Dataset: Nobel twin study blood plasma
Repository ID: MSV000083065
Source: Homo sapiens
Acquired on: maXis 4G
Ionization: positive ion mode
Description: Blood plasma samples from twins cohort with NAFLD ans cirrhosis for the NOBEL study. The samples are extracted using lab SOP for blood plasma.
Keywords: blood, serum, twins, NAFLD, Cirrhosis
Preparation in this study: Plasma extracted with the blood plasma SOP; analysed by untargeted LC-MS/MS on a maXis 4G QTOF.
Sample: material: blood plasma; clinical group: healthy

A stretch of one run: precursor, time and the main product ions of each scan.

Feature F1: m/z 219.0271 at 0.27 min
{"peaks": [[85.027, 1000], [160.035, 487], [133.099, 474], [156.069, 474], [159.076, 462], [114.065, 449], [161.060, 449], [204.110, 449], [117.069, 436], [125.984, 410], [102.095, 359], [98.918, 295], [127.039, 295], [217.102, 295]]}

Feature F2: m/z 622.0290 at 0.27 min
{"peaks": [[622.029, 1000], [540.006, 119], [203.052, 41], [269.934, 38], [254.927, 33], [96.924, 31], [413.984, 31], [287.949, 29], [393.969, 29], [80.948, 26], [541.010, 23], [351.960, 22], [125.990, 21], [290.924, 21]]}

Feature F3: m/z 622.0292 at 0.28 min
{"peaks": [[622.029, 1000], [540.009, 145], [287.949, 50], [558.016, 50], [289.943, 49], [269.938, 44], [331.953, 43], [477.998, 42], [227.924, 40], [393.971, 37], [229.922, 30], [243.943, 29], [413.976, 26], [247.934, 26]]}

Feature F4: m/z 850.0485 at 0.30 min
{"peaks": [[808.000, 1000], [809.011, 159], [850.049, 134], [675.982, 75], [543.961, 68], [319.931, 65], [203.053, 56], [245.938, 49], [175.989, 37], [227.925, 34], [165.944, 29], [248.918, 28], [228.911, 26], [563.960, 25]]}

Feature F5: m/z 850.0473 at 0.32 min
{"peaks": [[808.001, 1000], [809.001, 235], [850.049, 145], [227.927, 56], [675.977, 50], [203.053, 46], [299.927, 41], [245.935, 41], [317.945, 35], [228.913, 33], [810.007, 30], [248.918, 26], [543.956, 25], [167.941, 25]]}

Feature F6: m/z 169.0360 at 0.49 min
{"peaks": [[169.033, 1000], [109.065, 225], [119.948, 167], [84.961, 148], [147.967, 148], [101.004, 141], [149.945, 132], [154.054, 129], [140.102, 106], [142.044, 106], [141.041, 93], [125.975, 90], [127.057, 90], [150.970, 84]]}

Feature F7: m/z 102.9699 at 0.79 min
{"peaks": [[84.961, 1000], [79.017, 175], [77.038, 124], [102.970, 105]]}

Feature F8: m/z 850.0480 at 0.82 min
{"peaks": [[807.999, 1000], [809.011, 201], [850.058, 128], [675.980, 98], [245.938, 83], [299.930, 45], [241.951, 39], [543.960, 38], [319.935, 35], [236.962, 34], [693.994, 34], [248.906, 32], [655.989, 32], [339.934, 31]]}

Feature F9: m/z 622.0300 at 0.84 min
{"peaks": [[622.029, 1000], [540.000, 103], [289.944, 55], [227.927, 43], [245.937, 40], [267.941, 40], [170.971, 31], [455.987, 31], [225.929, 28], [351.962, 28], [232.924, 27], [228.915, 27], [413.973, 27], [265.945, 26]]}

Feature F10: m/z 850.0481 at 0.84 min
{"peaks": [[808.002, 1000], [809.009, 239], [850.052, 147], [675.992, 117], [245.937, 73], [299.933, 72], [543.963, 68], [83.022, 67], [583.977, 62], [297.933, 53], [635.954, 52], [228.906, 50], [248.913, 48], [439.983, 46]]}

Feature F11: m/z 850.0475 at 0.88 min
{"peaks": [[807.999, 1000], [809.006, 173], [675.984, 59], [245.930, 48], [319.932, 42], [810.004, 39], [246.917, 37], [228.925, 36], [227.925, 35], [483.012, 34], [596.917, 30], [232.924, 29], [388.997, 26], [555.043, 26]]}

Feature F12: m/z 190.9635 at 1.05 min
{"peaks": [[84.960, 1000], [145.018, 194], [181.039, 174], [163.021, 156], [125.986, 128], [144.959, 123], [177.044, 105], [187.934, 99], [111.113, 97], [102.972, 87], [128.986, 87], [150.025, 87], [146.997, 79], [164.989, 73]]}

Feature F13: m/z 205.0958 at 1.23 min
{"peaks": [[84.959, 1000], [188.070, 768], [163.004, 264], [181.036, 250], [163.030, 215], [145.015, 177], [118.064, 163], [118.945, 163], [98.070, 153], [146.002, 146], [154.968, 146], [176.955, 132], [136.948, 122], [92.948, 118]]}

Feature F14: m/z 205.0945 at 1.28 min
{"peaks": [[84.960, 1000], [188.071, 311], [163.027, 245], [181.037, 173], [170.063, 152], [118.942, 114], [118.063, 111], [141.960, 90], [182.047, 82], [144.991, 79], [159.022, 79], [186.940, 76], [145.027, 75], [146.063, 68]]}

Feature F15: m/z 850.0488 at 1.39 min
{"peaks": [[807.999, 1000], [809.010, 282], [850.047, 102], [563.964, 90], [675.965, 78], [250.912, 71], [391.943, 60], [298.997, 50], [695.990, 50], [161.029, 48], [254.972, 47], [143.982, 46], [451.967, 45], [320.922, 44]]}

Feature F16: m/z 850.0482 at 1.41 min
{"peaks": [[808.002, 1000], [809.002, 295], [850.056, 150], [808.168, 90], [246.927, 86], [236.958, 72], [227.936, 62], [228.905, 58], [245.933, 58], [319.938, 55], [337.933, 53], [809.076, 47], [410.868, 46], [299.925, 44]]}

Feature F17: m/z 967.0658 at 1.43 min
{"peaks": [[922.009, 1000], [923.022, 288], [247.933, 214], [789.969, 110], [262.837, 100], [342.928, 100], [527.010, 100], [546.051, 93], [411.924, 91], [707.037, 89], [801.319, 85], [239.088, 81], [359.010, 76], [188.890, 74]]}

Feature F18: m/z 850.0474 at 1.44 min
{"peaks": [[807.998, 1000], [809.015, 189], [245.940, 153], [675.971, 148], [319.931, 101], [134.992, 95], [227.925, 91], [297.924, 79], [164.960, 77], [223.935, 77], [583.974, 77], [175.991, 76], [299.922, 74], [585.517, 74]]}

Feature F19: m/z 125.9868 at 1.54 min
{"peaks": [[84.960, 1000], [120.982, 261], [114.029, 117], [88.932, 91], [92.024, 89], [106.994, 89], [85.049, 73], [124.032, 73], [79.054, 44]]}

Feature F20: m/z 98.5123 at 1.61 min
{"peaks": [[87.004, 1000], [96.012, 761], [86.001, 202], [81.075, 181], [77.999, 168], [87.071, 59]]}

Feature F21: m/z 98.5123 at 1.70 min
{"peaks": [[96.010, 1000], [87.005, 816], [82.999, 102], [88.004, 79], [77.984, 71], [82.094, 55], [96.111, 32]]}

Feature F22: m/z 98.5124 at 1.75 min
{"peaks": [[87.004, 1000], [96.010, 838], [88.023, 377], [78.001, 169], [95.010, 149], [82.996, 142]]}

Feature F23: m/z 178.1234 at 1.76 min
{"peaks": [[178.124, 1000], [149.014, 266], [95.083, 203], [169.062, 191], [118.087, 176], [128.061, 160], [112.976, 156], [91.055, 148], [128.926, 133], [136.985, 129], [130.019, 125], [134.084, 125], [148.903, 125], [150.017, 125]]}

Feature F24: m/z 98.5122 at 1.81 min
{"peaks": [[87.005, 1000], [96.009, 334], [97.007, 140], [88.019, 122], [94.033, 122], [95.994, 116]]}

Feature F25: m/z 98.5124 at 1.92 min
{"peaks": [[87.004, 1000], [95.014, 144], [94.029, 130], [96.010, 116], [97.011, 113], [80.991, 79]]}

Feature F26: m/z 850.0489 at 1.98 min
{"peaks": [[807.997, 1000], [809.011, 189], [850.057, 164], [227.928, 135], [236.965, 94], [563.971, 79], [248.915, 68], [807.873, 68], [807.829, 51], [533.849, 46], [681.429, 44], [592.383, 43], [635.950, 43], [227.005, 40]]}

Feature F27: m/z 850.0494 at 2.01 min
{"peaks": [[808.002, 1000], [850.043, 217], [809.007, 209], [245.934, 150], [810.001, 63], [248.920, 57], [376.426, 49], [431.948, 49], [319.934, 46], [210.918, 45], [675.986, 44], [250.910, 43], [149.949, 43], [276.981, 43]]}

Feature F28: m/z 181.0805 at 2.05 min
{"peaks": [[159.970, 1000], [123.045, 880], [141.955, 540], [139.964, 494], [131.977, 443], [124.050, 420], [90.950, 290], [112.125, 261], [113.963, 256], [169.957, 239], [167.112, 233], [95.082, 205], [97.969, 199], [120.074, 193]]}

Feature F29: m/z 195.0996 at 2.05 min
{"peaks": [[195.098, 1000], [135.044, 399], [142.965, 165], [148.114, 155], [107.070, 144], [191.023, 141], [152.932, 137], [88.957, 117], [132.970, 117], [177.020, 117], [106.965, 113], [171.946, 110], [133.911, 107], [102.089, 103]]}

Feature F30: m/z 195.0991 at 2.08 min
{"peaks": [[195.100, 1000], [137.058, 163], [125.958, 123], [79.053, 111], [109.099, 102], [133.085, 102], [135.048, 102], [109.958, 90], [158.973, 90], [82.942, 81], [123.971, 81], [170.972, 75], [97.991, 60], [175.926, 57]]}

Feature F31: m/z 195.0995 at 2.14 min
{"peaks": [[195.098, 1000], [135.043, 344], [77.009, 214], [95.052, 193], [107.055, 189], [175.998, 189], [177.053, 189], [137.026, 172], [178.017, 168], [135.011, 161], [149.008, 158], [110.009, 147], [149.093, 144], [114.939, 126]]}

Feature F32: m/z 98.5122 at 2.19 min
{"peaks": [[96.010, 1000], [87.004, 974], [88.024, 204], [77.999, 128]]}

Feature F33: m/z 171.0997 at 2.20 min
{"peaks": [[171.099, 1000], [147.943, 115], [147.995, 115], [90.904, 112], [131.999, 112], [150.009, 104], [153.085, 102], [86.100, 96], [128.986, 96], [152.071, 96], [131.929, 94], [125.087, 83], [144.003, 80], [147.049, 80]]}

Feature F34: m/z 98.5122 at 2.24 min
{"peaks": [[96.010, 1000], [87.004, 185], [87.030, 124], [88.009, 121], [97.011, 90], [90.947, 88], [77.996, 71], [78.009, 64]]}

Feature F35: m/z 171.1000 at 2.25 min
{"peaks": [[171.100, 1000], [84.959, 147], [149.940, 126], [131.930, 113], [163.045, 111], [119.001, 98], [109.103, 88], [78.994, 85], [100.989, 80], [137.962, 72], [148.018, 72], [105.027, 62], [150.013, 59], [84.088, 39]]}

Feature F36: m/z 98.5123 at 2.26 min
{"peaks": [[96.009, 1000], [87.003, 593], [78.002, 272], [88.021, 138], [82.996, 97], [86.027, 97], [80.989, 95], [76.018, 83]]}

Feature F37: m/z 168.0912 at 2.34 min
{"peaks": [[84.961, 1000], [168.093, 583], [125.987, 199], [127.074, 189], [153.092, 128], [128.964, 125], [102.939, 115], [121.055, 115], [110.970, 112], [149.121, 109], [150.122, 103], [151.075, 103], [150.054, 99], [81.071, 93]]}

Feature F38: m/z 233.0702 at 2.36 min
{"peaks": [[233.069, 1000], [181.035, 174], [205.067, 167], [223.088, 141], [171.096, 112], [152.941, 101], [152.997, 99], [172.104, 99], [143.994, 94], [177.009, 90], [166.047, 86], [165.043, 81], [109.105, 79], [145.018, 79]]}

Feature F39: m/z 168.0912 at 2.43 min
{"peaks": [[168.091, 1000], [84.961, 401], [150.121, 204], [141.066, 185], [162.006, 152], [109.063, 131], [111.043, 123], [132.063, 108], [112.046, 100], [121.047, 100], [131.110, 96], [144.958, 91], [151.124, 79], [148.081, 77]]}

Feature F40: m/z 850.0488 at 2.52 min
{"peaks": [[808.001, 1000], [850.046, 145], [808.999, 113], [675.973, 99], [563.966, 59], [319.930, 49], [184.976, 47], [122.990, 42], [543.967, 38], [596.501, 38], [145.055, 35], [504.393, 35], [358.931, 34], [355.043, 34]]}

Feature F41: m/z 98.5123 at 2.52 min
{"peaks": [[87.004, 1000], [82.997, 136], [96.011, 115], [97.010, 109], [89.940, 80]]}

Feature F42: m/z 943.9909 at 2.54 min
{"peaks": [[943.993, 1000], [313.986, 121], [805.832, 92], [145.048, 78], [773.581, 73], [83.021, 71], [573.875, 67], [812.776, 66], [941.465, 64], [530.041, 62], [758.765, 62], [488.847, 59], [624.927, 59], [605.908, 57]]}

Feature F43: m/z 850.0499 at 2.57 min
{"peaks": [[808.000, 1000], [850.051, 226], [808.998, 186], [675.965, 126], [236.960, 76], [228.910, 68], [225.931, 66], [254.965, 66], [245.939, 60], [475.914, 48], [791.882, 48], [520.130, 47], [246.924, 44], [347.992, 43]]}

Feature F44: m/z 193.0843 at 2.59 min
{"peaks": [[193.085, 1000], [146.062, 136], [177.163, 136], [177.036, 104], [114.031, 101], [108.848, 98], [150.939, 92], [186.956, 92], [150.017, 86], [131.931, 77], [95.086, 59]]}

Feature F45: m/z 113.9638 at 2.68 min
{"peaks": [[113.964, 1000], [90.949, 354], [82.066, 105], [102.958, 91]]}

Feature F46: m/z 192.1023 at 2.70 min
{"peaks": [[192.106, 1000], [127.000, 167], [143.976, 134], [79.021, 130], [135.041, 130], [148.024, 127], [150.934, 120], [98.975, 117], [149.998, 117], [150.022, 114], [174.952, 114], [84.962, 107], [173.017, 104], [174.994, 104]]}

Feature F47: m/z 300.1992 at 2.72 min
{"peaks": [[193.139, 1000], [300.196, 642], [250.157, 403], [123.115, 376], [159.069, 373], [216.125, 367], [245.153, 340], [143.093, 328], [202.108, 278], [227.139, 263], [229.074, 245], [165.108, 230], [84.082, 203], [184.127, 200]]}

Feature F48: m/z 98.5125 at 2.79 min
{"peaks": [[87.005, 1000], [96.011, 427], [78.000, 340]]}

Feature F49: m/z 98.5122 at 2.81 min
{"peaks": [[87.003, 1000], [77.999, 534], [96.013, 163], [88.004, 144], [90.945, 62], [77.022, 53]]}

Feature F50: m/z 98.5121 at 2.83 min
{"peaks": [[87.004, 1000], [96.010, 554], [79.058, 140], [97.006, 114], [88.022, 105], [77.998, 96]]}

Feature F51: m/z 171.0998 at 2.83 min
{"peaks": [[171.099, 1000], [129.936, 110], [89.955, 95], [147.001, 86], [102.970, 81], [141.972, 81], [130.994, 79], [88.950, 77], [107.075, 75], [125.095, 75], [150.004, 68], [152.078, 66], [111.078, 64], [84.952, 62]]}

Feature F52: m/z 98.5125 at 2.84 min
{"peaks": [[87.004, 1000], [96.011, 482], [94.030, 138], [77.999, 123], [86.026, 108], [88.013, 100], [86.005, 97], [97.008, 90], [95.011, 33], [88.948, 31]]}

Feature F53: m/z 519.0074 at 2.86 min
{"peaks": [[498.499, 1000], [507.495, 598], [498.462, 254], [510.007, 254], [465.117, 195], [405.960, 191], [436.923, 184], [229.033, 172], [415.251, 160], [503.999, 160], [517.228, 160], [277.931, 156], [451.984, 156], [415.009, 152]]}

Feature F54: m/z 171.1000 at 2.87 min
{"peaks": [[171.099, 1000], [153.091, 582], [125.095, 248], [131.927, 159], [88.984, 101], [139.046, 94], [83.087, 78], [125.985, 71], [111.080, 67], [110.976, 64], [167.946, 64]]}

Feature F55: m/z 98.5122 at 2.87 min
{"peaks": [[87.005, 1000], [96.011, 608], [77.998, 220], [76.018, 110], [86.006, 45]]}

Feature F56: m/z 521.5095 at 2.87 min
{"peaks": [[507.496, 1000], [498.492, 371], [507.997, 353], [498.998, 280], [278.214, 189], [320.946, 189], [247.934, 185], [451.490, 182], [297.006, 178], [348.919, 178], [507.878, 178], [381.919, 164], [346.871, 153], [516.509, 153]]}

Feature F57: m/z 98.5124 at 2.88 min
{"peaks": [[96.010, 1000], [87.004, 527], [78.000, 203], [85.026, 89], [76.016, 71], [88.024, 66], [97.010, 60]]}

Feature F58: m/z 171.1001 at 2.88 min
{"peaks": [[171.100, 1000], [125.100, 310], [88.017, 185], [131.927, 181], [153.091, 181], [142.116, 157], [128.987, 150], [111.060, 139], [143.084, 139], [113.099, 132], [82.044, 129], [111.082, 129], [142.083, 122], [150.015, 118]]}

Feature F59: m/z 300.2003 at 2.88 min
{"peaks": [[300.199, 1000], [193.137, 509], [202.108, 346], [123.122, 278], [81.070, 236], [192.857, 156], [149.937, 152], [232.043, 145], [84.959, 141], [190.036, 141], [147.056, 129], [148.898, 129], [249.108, 129], [87.045, 125]]}

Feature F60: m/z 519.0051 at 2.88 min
{"peaks": [[507.498, 1000], [498.505, 495], [170.943, 243], [381.008, 209], [320.968, 204], [463.414, 199], [323.762, 194], [226.161, 184], [281.088, 184], [306.966, 184], [333.744, 180], [447.098, 175], [238.955, 170], [458.854, 170]]}

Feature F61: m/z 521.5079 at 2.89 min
{"peaks": [[498.496, 1000], [507.496, 869], [480.499, 382], [440.717, 254], [516.994, 250], [121.089, 228], [318.717, 197], [342.933, 193], [498.701, 193], [447.105, 189], [227.845, 180], [276.032, 180], [173.014, 175], [202.119, 167]]}

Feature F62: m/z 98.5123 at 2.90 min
{"peaks": [[96.010, 1000], [87.004, 948], [86.012, 107], [78.001, 96], [95.018, 78], [88.024, 76], [83.017, 70], [90.949, 65]]}

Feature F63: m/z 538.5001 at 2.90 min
{"peaks": [[507.501, 1000], [498.487, 614], [508.004, 417], [516.493, 287], [484.993, 260], [509.999, 256], [480.695, 233], [381.861, 229], [253.993, 220], [430.979, 179], [442.478, 175], [313.070, 170], [357.126, 166], [267.942, 157]]}

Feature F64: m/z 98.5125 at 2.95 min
{"peaks": [[96.009, 1000], [87.004, 787], [79.022, 170], [82.997, 140], [77.998, 86], [77.013, 70], [85.023, 70]]}

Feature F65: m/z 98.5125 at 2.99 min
{"peaks": [[96.009, 1000], [87.004, 371], [86.009, 235], [82.996, 106], [77.997, 94], [85.021, 88], [86.963, 71], [88.024, 71], [80.946, 58], [78.998, 38], [96.072, 25]]}

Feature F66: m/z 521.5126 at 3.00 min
{"peaks": [[507.501, 1000], [498.498, 671], [451.504, 245], [357.044, 241], [377.032, 227], [433.876, 227], [312.003, 222], [518.998, 213], [199.098, 194], [386.954, 181], [204.952, 176], [454.922, 176], [223.981, 171], [348.748, 171]]}

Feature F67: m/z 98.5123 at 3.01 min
{"peaks": [[87.004, 1000], [96.009, 217], [77.999, 183]]}

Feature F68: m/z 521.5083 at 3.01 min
{"peaks": [[498.497, 1000], [507.496, 851], [508.492, 231], [433.667, 216], [410.709, 202], [428.067, 194], [452.995, 187], [498.997, 187], [149.944, 175], [231.984, 168], [507.978, 164], [461.034, 160], [247.001, 153], [346.168, 146]]}

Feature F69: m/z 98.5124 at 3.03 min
{"peaks": [[87.004, 1000], [96.010, 444], [97.010, 101], [82.998, 97], [96.033, 79], [96.133, 79], [77.999, 69]]}

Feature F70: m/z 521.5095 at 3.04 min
{"peaks": [[507.494, 1000], [516.507, 336], [498.489, 332], [498.470, 323], [498.998, 277], [460.949, 255], [451.477, 208], [339.011, 204], [331.097, 196], [337.984, 196], [361.120, 187], [96.015, 166], [405.034, 166], [174.956, 157]]}

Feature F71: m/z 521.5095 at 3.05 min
{"peaks": [[507.502, 1000], [498.490, 571], [451.508, 247], [507.995, 230], [367.233, 171], [95.011, 132], [418.940, 129], [290.973, 122], [293.047, 118], [379.412, 118], [516.504, 118], [449.065, 115], [517.005, 115], [149.043, 108]]}

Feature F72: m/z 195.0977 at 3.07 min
{"peaks": [[195.099, 1000], [135.043, 556], [99.041, 275], [170.962, 253], [172.984, 253], [136.046, 218], [129.955, 211], [138.091, 204], [134.964, 197], [130.990, 176], [125.002, 169], [154.967, 169], [182.963, 162], [133.101, 148]]}

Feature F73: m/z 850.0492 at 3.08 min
{"peaks": [[808.004, 1000], [850.062, 151], [808.996, 135], [676.003, 90], [563.972, 77], [808.084, 76], [543.963, 74], [293.931, 67], [227.933, 60], [236.964, 60], [306.906, 59], [807.878, 57], [125.033, 56], [357.949, 56]]}

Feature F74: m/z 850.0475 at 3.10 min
{"peaks": [[808.002, 1000], [809.024, 174], [543.963, 141], [675.980, 138], [243.938, 94], [807.920, 93], [319.938, 86], [451.948, 86], [181.083, 77], [236.961, 74], [655.930, 66], [236.811, 65], [186.963, 64], [206.953, 64]]}

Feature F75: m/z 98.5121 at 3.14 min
{"peaks": [[87.004, 1000], [96.013, 282], [77.999, 200], [97.010, 180], [85.024, 171], [82.998, 155]]}

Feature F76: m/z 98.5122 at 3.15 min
{"peaks": [[87.003, 1000], [96.009, 698], [77.999, 240], [95.018, 121], [82.998, 87], [78.999, 81], [97.006, 79], [87.998, 73]]}

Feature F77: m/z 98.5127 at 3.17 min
{"peaks": [[96.010, 1000], [87.004, 500], [82.994, 106], [88.026, 99], [80.052, 94], [96.032, 89], [93.038, 77]]}

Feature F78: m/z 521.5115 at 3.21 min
{"peaks": [[507.497, 1000], [498.490, 488], [499.001, 311], [340.935, 188], [442.476, 164], [248.931, 157], [445.977, 150], [203.104, 147], [373.179, 147], [186.033, 140], [432.082, 140], [508.517, 140], [332.943, 136], [512.802, 133]]}

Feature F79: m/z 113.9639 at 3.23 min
{"peaks": [[113.964, 1000], [90.948, 614], [86.018, 224], [91.076, 170], [101.033, 163], [108.958, 136], [85.029, 129], [104.033, 125], [100.946, 102]]}

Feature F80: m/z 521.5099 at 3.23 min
{"peaks": [[507.504, 1000], [498.494, 527], [133.067, 280], [500.486, 207], [116.999, 204], [453.949, 196], [499.494, 196], [406.358, 193], [510.497, 193], [512.014, 182], [396.365, 167], [423.985, 167], [451.931, 164], [449.219, 160]]}

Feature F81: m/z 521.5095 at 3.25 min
{"peaks": [[507.496, 1000], [498.492, 514], [508.007, 269], [177.929, 175], [373.028, 164], [372.945, 150], [284.934, 140], [165.038, 136], [386.471, 133], [155.015, 129], [331.104, 129], [371.907, 129], [349.094, 122], [358.988, 122]]}

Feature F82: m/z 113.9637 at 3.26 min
{"peaks": [[113.965, 1000], [90.947, 215], [97.007, 126], [99.024, 121], [107.019, 119], [112.031, 96], [100.943, 91], [108.957, 86], [90.930, 83]]}

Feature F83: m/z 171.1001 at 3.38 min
{"peaks": [[171.101, 1000], [151.938, 170], [147.948, 149], [87.002, 125], [88.077, 119], [113.060, 106], [149.025, 103], [130.964, 98], [153.055, 88], [95.088, 85], [89.907, 80], [84.958, 77], [88.965, 77], [112.949, 77]]}

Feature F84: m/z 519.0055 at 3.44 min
{"peaks": [[498.491, 1000], [507.500, 440], [498.938, 236], [142.050, 231], [390.920, 231], [167.092, 222], [429.490, 222], [199.873, 208], [396.446, 208], [498.697, 208], [149.009, 199], [252.970, 199], [475.803, 199], [391.038, 194]]}

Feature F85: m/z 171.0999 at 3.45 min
{"peaks": [[171.103, 1000], [154.066, 165], [147.988, 108], [148.952, 108], [84.957, 98], [100.987, 98], [83.083, 95], [146.986, 85], [130.006, 82], [116.969, 79], [104.009, 73], [131.950, 70], [149.942, 66], [153.019, 66]]}

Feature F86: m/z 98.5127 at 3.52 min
{"peaks": [[96.010, 1000], [87.004, 443], [88.022, 128], [86.006, 92], [93.993, 67], [77.998, 55], [97.009, 55]]}

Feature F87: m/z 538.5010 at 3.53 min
{"peaks": [[507.493, 1000], [498.495, 350], [429.924, 239], [498.983, 230], [160.014, 189], [456.931, 185], [479.095, 181], [245.938, 173], [516.991, 173], [436.995, 169], [354.987, 165], [437.974, 156], [267.146, 152], [394.453, 152]]}

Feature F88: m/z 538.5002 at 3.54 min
{"peaks": [[498.485, 1000], [507.490, 764], [519.511, 498], [468.378, 316], [499.486, 316], [489.976, 287], [515.239, 266], [510.007, 249], [125.988, 232], [412.930, 211], [379.023, 207], [498.988, 207], [345.025, 194], [480.501, 181]]}

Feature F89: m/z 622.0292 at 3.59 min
{"peaks": [[622.030, 1000], [540.009, 101], [227.928, 48], [247.936, 27], [212.918, 26], [477.987, 23], [558.023, 22], [243.941, 22], [266.924, 19], [228.911, 18], [353.960, 18], [329.961, 17], [246.925, 16], [331.957, 16]]}

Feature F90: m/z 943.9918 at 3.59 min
{"peaks": [[943.990, 1000], [891.671, 170], [337.157, 153], [179.104, 137], [514.951, 133], [340.850, 127], [450.827, 123], [900.382, 123], [546.716, 113], [212.963, 110], [500.226, 110], [877.275, 110], [227.006, 103], [362.917, 100]]}

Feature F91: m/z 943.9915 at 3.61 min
{"peaks": [[943.993, 1000], [383.758, 146], [288.880, 143], [250.900, 138], [369.971, 112], [571.036, 112], [165.941, 109], [296.921, 100], [504.848, 100], [634.157, 97], [736.692, 97], [614.972, 95], [682.100, 95], [731.875, 95]]}
